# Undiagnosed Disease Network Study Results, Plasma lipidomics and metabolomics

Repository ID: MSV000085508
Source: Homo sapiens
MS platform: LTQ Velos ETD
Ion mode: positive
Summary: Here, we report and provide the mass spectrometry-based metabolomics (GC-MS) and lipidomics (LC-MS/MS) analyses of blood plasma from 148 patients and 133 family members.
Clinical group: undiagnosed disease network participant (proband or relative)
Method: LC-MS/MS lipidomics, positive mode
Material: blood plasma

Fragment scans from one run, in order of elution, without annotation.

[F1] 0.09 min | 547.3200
417.2368:54 443.2803:14 449.0455:20 459.2500:16 487.2766:25 501.2897:17 503.3431:17 512.2790:31 529.1798:100 530.1866:85

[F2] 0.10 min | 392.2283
97.1188:16 99.1255:28 113.0356:23 115.0380:14 157.0322:26 329.2648:11 332.2885:10 357.1549:31 374.2237:49 375.1907:100

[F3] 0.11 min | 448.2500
97.1137:12 113.0395:14 115.0271:23 123.0591:15 169.0994:23 318.1822:36 371.1852:16 413.3073:23 430.4531:37 431.2153:100

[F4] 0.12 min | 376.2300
97.0436:8 99.1116:30 113.1201:9 157.0670:44 169.0999:8 299.1162:7 331.2354:7 341.0732:31 358.3393:13 359.1439:100

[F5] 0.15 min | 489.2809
283.0685:13 359.2190:13 391.1877:12 429.2642:21 431.3441:13 453.4317:12 454.2837:22 471.2041:100 472.2501:61 480.8443:100

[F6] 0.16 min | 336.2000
97.0646:84 131.0697:45 162.1269:59 164.1075:51 178.1236:38 204.1378:51 222.1486:56 318.1697:49 318.2063:100 318.2415:40

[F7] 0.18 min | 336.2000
115.1428:11 123.1656:14 131.0905:9 206.1659:9 222.2320:10 276.3466:11 290.1646:12 301.2763:8 318.2421:100 319.2362:42

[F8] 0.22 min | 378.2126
97.1192:46 99.0443:64 113.0737:39 115.1072:61 123.1056:25 141.1451:33 157.0738:39 248.2514:27 360.1759:54 361.2014:100

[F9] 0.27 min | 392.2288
99.0513:21 113.1292:27 115.1285:14 127.1292:13 157.0548:27 329.3705:12 332.2930:13 357.0303:46 374.4017:58 375.2108:100

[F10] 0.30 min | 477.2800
347.2245:13 389.3591:11 416.9423:28 419.0966:12 431.3925:15 441.2401:13 442.2737:16 458.1206:9 459.2398:100 460.2074:77

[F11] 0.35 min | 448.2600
97.1156:13 99.0486:14 115.0636:18 123.0757:15 141.1070:14 169.0784:20 318.2567:31 413.1727:38 430.2080:26 431.2119:100

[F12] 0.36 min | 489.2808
359.2912:22 391.1242:10 401.2452:18 429.2950:25 431.3194:14 445.2836:13 454.3492:17 471.2967:100 472.3028:84 480.8532:67

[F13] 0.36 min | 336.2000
97.0650:85 99.0444:73 101.0600:74 112.0079:41 135.9928:44 164.1059:56 262.0359:59 318.2093:100

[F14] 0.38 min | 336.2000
115.1543:18 123.1615:14 248.2373:17 276.1706:16 285.2247:14 290.2833:14 300.2182:14 301.1831:19 318.2391:100 319.2089:56

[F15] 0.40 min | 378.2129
97.0996:54 99.1361:42 101.0406:32 113.0916:26 115.1502:55 141.1568:28 157.0925:29 248.2657:50 360.2442:77 361.2204:100

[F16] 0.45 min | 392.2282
97.1303:16 99.0760:25 113.1188:23 115.1297:18 123.1279:11 157.0358:29 329.2062:11 357.1706:31 374.2431:40 375.1611:100

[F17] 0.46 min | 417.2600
97.0823:6 123.0827:7 157.1575:9 341.2326:9 355.1958:13 358.2726:6 373.2433:7 383.2283:24 400.3510:16 401.1841:100

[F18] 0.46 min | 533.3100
99.0438:7 123.0417:7 288.9102:12 304.9044:13 322.9135:7 347.9229:17 415.8600:11 473.8781:8 474.8716:100 492.8830:20

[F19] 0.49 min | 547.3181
417.2508:49 427.2434:18 449.1543:22 459.3071:14 487.2665:29 489.3307:17 512.3965:28 529.2528:100 530.2700:75 539.0266:20

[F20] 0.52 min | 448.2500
99.0717:19 113.0204:17 123.1318:14 141.1495:11 169.0382:25 318.2009:46 371.1657:17 413.2372:28 430.4598:33 431.3063:100

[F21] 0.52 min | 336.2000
97.0645:88 115.0755:66 123.0804:45 159.0628:40 164.1066:69 169.0858:45 194.0328:50 202.0638:42 222.1480:90 318.2105:100

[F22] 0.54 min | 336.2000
95.1103:12 97.0709:14 110.9946:13 123.0935:12 222.1667:17 248.0826:14 276.2419:12 317.7123:12 318.3622:100 319.1753:51

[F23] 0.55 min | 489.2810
359.1232:16 369.2033:19 390.9849:13 401.2359:15 429.2749:16 431.1550:14 454.2391:19 471.2198:100 472.2465:64 480.6951:67

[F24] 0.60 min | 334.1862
97.0778:28 113.0941:20 115.1033:20 149.0886:22 167.0378:18 169.0208:22 171.1527:39 299.1969:15 316.1272:47 317.1267:100

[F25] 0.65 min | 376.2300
97.0689:13 99.0235:39 113.0382:12 157.0652:48 299.1162:9 313.1911:8 316.1659:9 341.1004:41 358.3538:25 359.1996:100

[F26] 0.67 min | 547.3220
417.2398:45 449.1971:20 459.2977:27 487.4953:27 489.2008:26 503.4184:16 511.3470:16 512.3275:30 529.1682:100 530.1935:99

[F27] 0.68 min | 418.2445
331.3112:14 345.2516:11 359.2458:26 361.2994:10 373.3178:13 374.3822:10 383.2386:14 384.2151:26 401.1976:100 402.1933:53

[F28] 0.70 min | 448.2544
99.1067:14 113.1147:10 115.1191:14 123.0499:14 157.0879:12 169.0591:31 318.2059:28 413.1984:32 430.1375:21 431.1850:100

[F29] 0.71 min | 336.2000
97.0652:50 99.0438:40 118.9674:43 131.0694:54 179.1590:42 222.1465:47 283.2932:40 318.2050:100 318.2438:44 328.7926:40

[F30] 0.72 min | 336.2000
99.1055:11 123.0558:10 157.1414:10 248.2461:12 278.3422:9 290.2815:15 300.2280:11 301.2373:11 318.2274:100 319.0880:60

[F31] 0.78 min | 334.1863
97.0917:15 109.1463:16 113.0856:17 115.1266:24 169.1005:19 171.0738:29 299.2225:15 316.2225:30 317.2381:100 334.1829:89

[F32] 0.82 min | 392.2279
97.0741:16 99.0518:19 113.0805:17 115.0597:14 123.1537:13 141.1034:12 157.0161:24 357.2141:33 374.2962:63 375.2063:100

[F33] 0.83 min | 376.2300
97.0711:12 99.0705:33 101.1293:7 113.1264:15 157.0670:57 169.1365:8 341.1777:48 358.2442:22 359.2441:100 376.2299:31

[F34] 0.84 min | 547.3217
343.2103:21 417.1288:69 449.1052:23 459.2987:30 487.1881:25 489.1443:25 512.3434:43 528.6695:41 529.3530:100 530.2114:98

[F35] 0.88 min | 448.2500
113.0627:13 115.1471:16 123.0915:15 141.0669:13 157.0714:13 169.1463:31 318.2813:34 413.2704:35 430.2628:21 431.2157:100

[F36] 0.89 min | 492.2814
113.0416:13 123.1245:16 157.0193:15 171.0010:10 362.2432:38 432.2767:28 457.1761:42 474.2196:68 475.2741:100 492.2857:63

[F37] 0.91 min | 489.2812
357.1576:7 359.2128:10 401.3337:9 429.3223:9 454.2308:11 470.7117:8 471.3855:37 472.2849:37 480.9133:37 489.2767:100

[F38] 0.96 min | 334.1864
101.0731:46 111.1080:21 113.1134:25 115.0715:29 169.1389:21 171.2062:29 274.1003:19 299.1984:23 316.2796:74 317.2112:100

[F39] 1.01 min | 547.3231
417.2779:52 449.0391:29 487.1705:24 489.2294:42 503.2274:18 511.2198:16 512.3499:30 528.6583:23 529.3636:100 530.2715:85

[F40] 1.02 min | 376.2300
97.0616:11 99.0441:30 111.1065:6 113.0143:9 115.0654:7 157.0381:42 298.9468:7 341.2174:39 358.4163:19 359.2021:100

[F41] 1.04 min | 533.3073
403.3217:45 435.2565:19 473.2243:29 474.0234:25 475.2156:40 489.2632:23 498.4278:24 515.2787:100 516.3013:76 524.8652:64

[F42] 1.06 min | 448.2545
97.0314:16 99.1063:16 115.0175:13 157.0893:13 169.1415:23 318.1660:34 371.2285:14 413.0745:31 430.3089:23 431.1998:100

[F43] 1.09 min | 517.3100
269.0618:12 387.2219:26 419.2126:16 443.1975:13 457.1983:16 459.2677:15 482.3835:14 499.2521:47 500.2744:29 517.3035:100

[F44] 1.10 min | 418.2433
275.2386:17 331.2471:8 342.1864:10 359.1204:30 361.2831:9 373.2178:8 383.2653:12 384.2706:10 401.2483:100 402.3049:59

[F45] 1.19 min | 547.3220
417.2281:46 449.0075:25 459.3517:25 487.1682:33 489.3038:20 512.3395:23 528.7224:27 529.4032:100 530.3314:78 538.6793:16

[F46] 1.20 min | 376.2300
97.0837:10 99.0316:35 113.0574:8 115.1167:9 123.0707:7 141.1612:6 157.0297:53 341.0488:42 358.3087:32 359.1801:100

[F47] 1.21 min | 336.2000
97.1355:6 111.0984:7 115.0614:9 222.1883:6 278.2468:5 293.9994:5 300.3194:9 318.2057:52 319.2176:27 336.1955:100

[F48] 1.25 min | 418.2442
123.0812:12 323.2883:10 331.1242:10 357.3517:11 359.2931:22 361.2946:15 373.3484:13 383.3061:12 401.3083:100 402.2387:57

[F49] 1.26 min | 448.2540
97.0640:11 109.0808:12 115.0698:15 123.0963:13 157.1321:12 169.0768:24 318.2365:27 413.2486:27 430.5054:23 431.2565:100

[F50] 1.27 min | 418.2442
113.1429:8 157.1143:11 169.1037:5 341.2081:13 355.1410:5 358.3375:7 373.2614:5 383.2100:26 400.4802:26 401.2494:100

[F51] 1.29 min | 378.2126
97.0745:51 99.0255:91 113.0578:42 115.1130:47 123.0983:26 141.0473:38 157.1259:62 248.2315:38 360.2761:59 361.1916:100

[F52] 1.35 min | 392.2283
97.0732:16 99.0954:21 113.0063:28 156.9873:24 262.1822:13 341.2120:14 357.1608:34 374.1594:66 375.1365:100 392.2241:84

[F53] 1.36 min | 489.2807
359.1731:30 369.2792:20 391.1627:12 401.3453:21 429.2028:19 431.0699:20 454.2935:21 471.2263:100 472.2615:92 480.9458:94

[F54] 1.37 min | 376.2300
97.0359:8 99.0273:38 113.0864:8 115.1100:8 157.1642:46 169.1457:7 299.2311:8 341.2039:36 358.1208:19 359.1359:100

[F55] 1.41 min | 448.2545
98.9811:15 115.0189:14 123.1321:18 157.0412:13 169.0930:26 318.1050:42 371.2524:14 413.2221:23 430.4002:24 431.1954:100

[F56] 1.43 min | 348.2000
97.0499:7 99.1270:9 113.0809:9 123.1511:6 169.0944:7 229.0075:5 285.2270:8 313.1923:33 330.1836:34 331.1428:100

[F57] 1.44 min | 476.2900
99.0535:5 113.0695:6 123.1358:8 157.0742:6 346.2321:9 399.2313:8 401.2862:4 441.2681:16 458.4029:15 459.2967:100

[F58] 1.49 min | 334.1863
99.0411:20 101.0690:27 111.1137:15 112.9837:21 115.0587:28 169.1048:27 171.0660:38 299.2508:16 316.2334:55 317.1739:100

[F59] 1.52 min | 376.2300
97.1287:8 99.0180:31 113.1031:11 115.0311:7 157.0179:46 313.2297:6 316.1336:5 341.1243:37 358.3048:18 359.1506:100

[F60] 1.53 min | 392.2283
97.0310:17 99.0670:21 115.0862:11 123.0882:12 157.1511:21 329.2111:12 341.2327:13 357.2115:31 374.3293:71 375.2247:100

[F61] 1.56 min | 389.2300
275.0435:7 289.2000:5 291.1346:5 329.2373:16 331.0316:11 343.3146:12 345.2208:7 354.2624:11 371.2097:91 372.2184:100

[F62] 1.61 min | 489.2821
211.1136:14 357.1462:14 359.1809:26 429.1684:26 431.2183:17 453.3134:14 454.1654:18 471.1186:81 472.2766:100 480.8037:78

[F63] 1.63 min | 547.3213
417.3058:59 427.1240:11 449.0894:20 459.3176:15 487.2941:36 489.2461:19 503.3496:23 512.2913:27 529.1390:100 530.1533:68

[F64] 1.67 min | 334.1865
99.0564:26 101.0927:56 113.1302:20 115.1100:31 123.1260:17 156.9984:17 169.1859:25 171.1337:30 316.2350:48 317.2391:100

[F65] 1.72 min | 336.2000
113.0849:6 115.1016:9 123.0517:8 276.1783:7 278.2389:8 290.2520:8 301.1434:8 318.1238:63 319.1247:32 336.2025:100

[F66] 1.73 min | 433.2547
97.0520:12 99.1106:16 111.1070:9 113.0940:9 123.0817:10 157.0365:13 304.2619:9 399.2009:24 416.3310:30 417.2297:100

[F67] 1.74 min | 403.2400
255.2399:13 271.1494:16 283.3375:15 326.2931:10 329.2696:13 343.2223:22 357.2531:10 358.3089:10 385.2207:100 386.2125:59

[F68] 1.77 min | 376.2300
97.0620:12 99.0064:27 113.0378:8 115.1511:9 157.0177:50 316.1443:9 341.1791:35 358.2052:19 359.1679:100 376.2354:28

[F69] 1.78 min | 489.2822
357.1996:13 359.3105:16 401.2659:24 429.2972:20 431.3162:14 443.3455:12 454.2750:22 471.2443:88 472.2094:82 480.8676:100

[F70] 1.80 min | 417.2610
97.1294:6 99.1206:10 111.0560:6 113.0283:6 157.1350:8 341.1064:8 355.2217:5 373.1404:7 383.2583:22 401.0547:100

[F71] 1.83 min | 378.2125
97.0630:39 99.0695:52 111.1202:28 113.0564:40 115.0966:40 123.0202:28 157.0935:47 248.1994:38 360.0554:72 361.1645:100

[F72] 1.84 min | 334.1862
97.0319:25 101.0457:23 113.1196:19 115.1018:20 157.0999:31 167.0141:19 171.1417:28 316.1191:45 317.1416:100 334.1907:89

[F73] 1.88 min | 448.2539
99.0342:14 113.0997:13 115.0323:15 123.1296:14 169.0340:25 318.2666:32 371.1312:13 413.2299:24 430.1939:39 431.1693:100

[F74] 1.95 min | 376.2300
97.0152:14 99.0208:44 113.0020:11 123.1225:9 157.0451:54 169.0613:9 299.1844:9 341.1573:40 358.3485:26 359.1736:100

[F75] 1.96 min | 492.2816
111.0601:16 112.9915:17 123.0644:21 157.0164:17 362.1480:41 432.2386:34 457.0710:40 474.3263:71 475.2107:82 492.2874:100

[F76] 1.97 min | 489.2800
359.2633:17 391.1529:14 401.2123:14 429.2938:22 453.4636:13 454.3625:22 471.2257:100 472.3275:84 480.7835:59 481.4174:17

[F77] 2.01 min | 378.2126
97.0977:50 99.0414:82 101.1376:34 111.1205:35 115.1273:53 141.1391:42 157.0870:78 248.2448:47 360.2155:95 361.2279:100

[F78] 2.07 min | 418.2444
328.8911:8 331.1760:13 359.2284:23 361.1653:9 373.3957:23 383.2896:13 384.2549:10 391.3535:8 401.2400:100 402.1981:48

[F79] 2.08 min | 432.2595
313.1776:8 320.9183:18 322.9366:10 373.2982:15 375.3241:10 387.3758:9 397.2839:9 398.3236:14 415.2896:85 416.2538:100

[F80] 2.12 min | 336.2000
98.9675:11 123.1527:10 157.0732:9 189.2280:7 206.1312:8 269.3170:8 276.2563:13 301.1640:9 318.2000:100 319.2315:43

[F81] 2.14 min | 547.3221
345.2526:13 417.2593:44 459.2189:19 487.2833:23 489.2644:21 503.4187:13 512.3926:31 528.6590:17 529.2907:89 530.2290:100

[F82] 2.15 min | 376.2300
97.1238:9 113.1346:7 115.1486:7 123.1656:6 157.0498:43 299.1970:10 331.0435:34 341.1278:40 358.1725:20 359.1618:100

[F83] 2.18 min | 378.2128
97.1142:49 99.0386:56 101.1226:33 113.0987:47 115.0597:70 141.1454:51 157.1475:43 333.1462:39 360.3475:66 361.1666:100

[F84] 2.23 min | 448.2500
99.0691:12 115.0478:13 123.1507:12 141.0199:12 169.1763:23 318.1809:27 371.2448:13 413.2014:22 430.3799:27 431.2110:100

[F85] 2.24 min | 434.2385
99.0342:15 113.0132:12 169.0293:10 304.2023:10 371.1891:11 389.3055:10 399.2335:22 416.3868:38 417.2197:100 434.2439:62

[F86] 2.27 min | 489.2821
359.1248:17 369.1089:12 401.3502:15 431.3374:12 444.2108:12 445.3328:10 454.3064:18 471.2328:99 472.2449:61 480.7820:100

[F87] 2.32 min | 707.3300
403.1768:4 492.2247:23 524.2246:100 524.8729:3 555.2296:35 556.2819:53 611.2737:6 643.2777:43 675.2546:86 689.2238:4

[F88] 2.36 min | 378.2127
99.0433:36 113.1169:15 115.0684:28 141.0294:17 157.0630:20 248.1741:16 343.2435:18 360.3030:50 361.1996:39 378.2150:100

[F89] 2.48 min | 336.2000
101.0547:7 115.1296:10 123.0303:7 222.1937:13 248.1756:8 278.2083:9 290.2639:8 300.2610:7 318.1732:100 319.1100:36

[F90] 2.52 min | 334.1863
97.1058:36 113.0905:34 115.0757:29 149.1409:28 157.0727:45 167.1309:33 169.0034:46 299.1329:35 316.1860:59 317.2522:100

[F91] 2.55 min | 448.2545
97.0758:19 115.0356:20 123.1592:18 141.0582:18 169.0651:27 318.1928:44 413.3355:23 430.4303:22 431.2614:100 448.2565:76

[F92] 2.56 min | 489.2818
359.2849:22 368.0409:16 401.1522:24 407.1290:19 429.1896:50 431.2362:29 454.2951:22 471.3265:100 472.3603:79 480.7737:80

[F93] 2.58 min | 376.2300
97.0135:14 99.0269:43 111.0533:8 113.0914:9 157.0441:56 316.0671:9 317.0882:10 341.1583:36 358.2918:20 359.1581:100

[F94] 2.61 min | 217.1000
101.1253:8 111.1337:11 158.1376:11 159.0403:28 161.1752:10 171.1625:26 173.0085:100 175.1715:37 189.2104:29 199.1272:57

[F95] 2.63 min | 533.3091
343.1425:36 368.9804:39 403.1078:87 445.2524:61 451.0334:89 473.1686:94 475.1877:41 515.2419:100 516.2878:44 524.9491:97

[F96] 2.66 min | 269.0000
104.9923:100 123.0418:1 181.0841:2 186.9123:10 186.9957:29

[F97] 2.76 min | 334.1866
99.1060:4 111.1151:4 113.1503:5 149.1903:4 169.1532:6 171.1612:6 275.1136:4 316.1666:12 317.2055:28 334.1825:100

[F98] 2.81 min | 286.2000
60.0275:2 85.0200:17 125.0917:4 143.0793:1 204.1527:4 227.1098:100 240.1113:1 268.0917:5 269.1283:9

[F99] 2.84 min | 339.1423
123.0583:17 137.1666:15 209.0940:37 235.2431:14 239.2471:14 251.1088:36 279.1431:65 281.2236:16 293.2988:17 321.2358:100

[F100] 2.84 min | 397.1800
123.0417:14 137.0574:8 209.0788:22 223.0944:7 237.1103:8 267.1206:19 283.1153:7 309.1304:7 309.1675:7 397.1856:100
